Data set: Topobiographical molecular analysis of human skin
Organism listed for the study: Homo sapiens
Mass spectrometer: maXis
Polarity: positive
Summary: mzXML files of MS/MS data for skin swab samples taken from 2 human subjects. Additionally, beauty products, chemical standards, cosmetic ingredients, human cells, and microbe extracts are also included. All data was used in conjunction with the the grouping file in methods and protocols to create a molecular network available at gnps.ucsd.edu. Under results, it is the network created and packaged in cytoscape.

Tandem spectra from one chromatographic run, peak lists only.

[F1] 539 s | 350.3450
strong (>30%): 350.3423
medium (5-30%): 80.0823 89.9636 111.1248 113.1277 137.1292 163.1149 200.2287 222.9763 225.0065 235.1336 236.1167 238.1566 250.7691 251.1229 271.1685 271.2701 277.8118 280.2072 285.8655 296.1836 299.2758 302.2526 304.2558 305.2685 308.1492 332.2726 348.2463

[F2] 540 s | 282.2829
strong (>30%): 282.2792
medium (5-30%): 101.0943 107.0870 135.1241 143.0020 151.1456 167.8071 178.1122 188.0610 195.1252 203.8673 214.9680 223.2050 224.2374 237.1846 239.1492 241.1495 243.1365 243.8845 247.2435 259.8981 261.2451 263.0485 265.8917 274.7108 280.1139 280.2005 280.2238

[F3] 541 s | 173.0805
strong (>30%): 173.0793
medium (5-30%): 81.0141 90.8752 94.1310 98.9677 109.1013 109.8620 116.1046 125.9760 131.0719 133.0283 135.8326 140.9803 142.1636 142.8640 142.9734 155.1059 171.0605 171.1030 171.1239 171.1477
weak (<5%): 132.8793 160.0506

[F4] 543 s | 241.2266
strong (>30%): 241.2282
medium (5-30%): 107.9627 133.0834 141.0960 141.1504 148.8814 154.9981 161.0941 164.8852 171.1056 177.2135 207.2150 217.9352 220.2640 221.1357 224.2076 226.1846 239.0783 239.1483
weak (<5%): 225.1974

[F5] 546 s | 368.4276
strong (>30%): 368.4260
medium (5-30%): 109.1024 127.0768 156.0772 164.0893 173.2065 202.9057 204.0036 207.0347 209.1147 211.1532 225.1109 229.0221 248.1617 276.1236 285.0187 288.1535 292.0255 306.1379 310.3037 316.8796 321.2709 323.3455 331.2655 335.2960 349.2860 355.3002 366.2355

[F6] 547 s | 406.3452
strong (>30%): 78.0537 82.9845 127.0387 154.8570 207.0976 220.1607 221.1691 236.1646 237.1509 242.1698 245.1597 249.1308 266.1722 293.1331 313.3242 323.1524 329.9635 335.3651 358.7088 367.1890 379.8354 381.3020 384.1153 388.8034 400.3517 403.2861 404.2053 404.6973

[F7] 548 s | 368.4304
strong (>30%): 368.4267
medium (5-30%): 90.1278 105.0724 142.9401 157.1475 159.8318 218.0850 239.1275 255.1885 255.7640 261.2580 266.2518 273.2260 284.8172 285.9328 291.2070 299.1037 299.9436 311.2785 323.2025 328.0586 333.3103 346.2371 350.3425 355.0865 366.1533 366.2368 366.3814

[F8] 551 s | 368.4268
strong (>30%): 368.4267
medium (5-30%): 83.1168 117.0882 149.1363 151.9011 266.9940 307.2595 331.2654 349.2971 349.3466 352.3380 365.7041 366.1409 366.3738
weak (<5%): 83.0534 156.1617 192.8508 199.0006 225.2004 277.0928 316.3345 328.0334 337.2874 349.2600 352.1840 366.0693 366.3127

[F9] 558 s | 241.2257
strong (>30%): 100.1028 101.0723 107.9668 113.8482 114.9608 126.8997 132.9893 179.1410 181.1137 191.1778 195.1196 196.0042 198.2326 207.1062 224.9020 226.1806 239.1436 239.1675
medium (5-30%): 193.1161 239.0937

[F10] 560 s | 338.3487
strong (>30%): 93.0745 111.0829 161.1370 162.0396 171.1395 177.1711 205.1843 212.2065 217.0523 226.2164 227.1327 239.0968 239.2290 256.1617 271.7682 281.1735 285.2907 293.2607 296.2931 299.1646 301.1539 318.1767 319.3024 321.2816 321.3218 323.2740 327.6768 336.4004

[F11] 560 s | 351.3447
strong (>30%): 349.1855
medium (5-30%): 117.0689 141.8768 142.1659 144.0910 165.1688 175.1568 195.0946 198.1822 213.0882 237.2244 282.9554 291.1934 292.2499 301.1470 304.2602 308.3622 313.9230 324.1472 335.2959 336.3019 349.2408 351.3483
weak (<5%): 141.9858 221.9735 297.7362 304.0776 311.1207

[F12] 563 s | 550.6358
strong (>30%): 550.6291
medium (5-30%): 298.3498
weak (<5%): 131.0013 154.8224 229.9260 255.2298 259.1084 276.1368 296.3239 332.3016 345.8893 346.8184 371.1711 384.1932 431.3877 451.6562 462.9701 471.3789 526.9858 527.8536 528.9914 530.0036 530.4387 533.3148 542.0045 543.3705 545.2824 548.6234

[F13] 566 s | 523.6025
strong (>30%): 523.6018
medium (5-30%): 128.1238 129.9970 190.9002 254.2901 265.1786 275.1230 297.0845 299.2620 302.9584 326.9572 342.7853 344.9762 345.2348 351.2067 353.3271 365.9970 383.6749 394.1673 409.2796 480.8487 487.5273 492.4408 503.3451 506.4065 520.3995 521.2568 521.3828

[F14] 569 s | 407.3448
strong (>30%): 360.3247
medium (5-30%): 111.1164 122.0226 136.0737 180.9745 210.7863 217.1138 227.1327 242.1977 250.1850 268.8578 271.7518 316.8158 321.1283 341.2477 361.1275 361.3505 367.2690 368.3867 369.3838 376.3121 380.8051 391.3568 393.3457 404.6973 405.1688 405.2616 405.8344

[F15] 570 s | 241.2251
strong (>30%): 241.2267
medium (5-30%): 125.1313 151.0932 160.2041 180.1033 181.2074 190.1287 198.2214 223.1753 226.1830 239.0930 239.1467
weak (<5%): 190.0382 221.1475 225.8665

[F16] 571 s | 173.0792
strong (>30%): 173.0789
medium (5-30%): 159.0657 171.0588 171.1394
weak (<5%): 157.0802

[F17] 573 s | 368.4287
strong (>30%): 368.4264
medium (5-30%): 100.0789 115.0867 159.1611 194.1623 201.7909 214.9651 255.1472 268.2711 270.1443 298.0520 312.3075 322.8521 325.2977 327.1550 332.1566 366.3205
weak (<5%): 194.0875 204.0661 236.2512 260.1596 282.8268 285.9798 289.1672 320.2948 342.9031 363.6833 366.2063

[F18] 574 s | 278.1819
strong (>30%): 98.9618 109.1003 141.9289 148.1348 149.0222 161.0208 211.1532 219.1790 220.1784 222.9970 237.2060 244.0181 276.1525 278.1793
medium (5-30%): 149.0926 186.9280 201.0513 219.0995 234.1830 236.9059 240.0419 254.0555 276.0872 276.2723

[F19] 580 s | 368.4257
strong (>30%): 368.4269
medium (5-30%): 366.1385
weak (<5%): 129.9924 157.0976 181.0816 193.0857 194.2011 214.9651 239.1644 245.0725 247.2382 255.2012 304.2684 305.0252 308.8688 323.1166 325.2977 327.3061 334.8626 334.9536 335.2992 346.8776 351.2440 353.2262 358.8142 364.1083 366.2063 366.2459

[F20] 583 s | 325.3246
strong (>30%): 325.3228
medium (5-30%): 108.1384 115.0867 140.1125 192.9862 217.0874 235.1397 239.2383 240.1960 243.8913 245.1067 260.7213 261.8981 267.1516 279.8410 280.2587 282.2853 283.0309 283.1815 283.3187 284.9102 285.2739 298.2787 302.0416 310.3036 323.0952 323.1202 323.1449

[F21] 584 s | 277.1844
strong (>30%): 106.9524 117.1184 149.0255 151.1714 153.1120 164.7958 184.8940 199.1101 205.1330 208.8272 209.7854 219.1731 236.0567 238.1228 238.2180 241.0012 244.0181 247.2225 254.0618 261.1422 261.8949 265.1624 265.9825 275.1132 275.1625
medium (5-30%): 138.0530

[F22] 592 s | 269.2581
strong (>30%): 269.2599
medium (5-30%): 97.1013 110.9697 111.1164 133.0857 135.0016 141.8673 156.9680 158.0214 170.9209 192.0368 203.0672 210.1716 220.9109 252.2453 253.0926 254.1791 267.1646
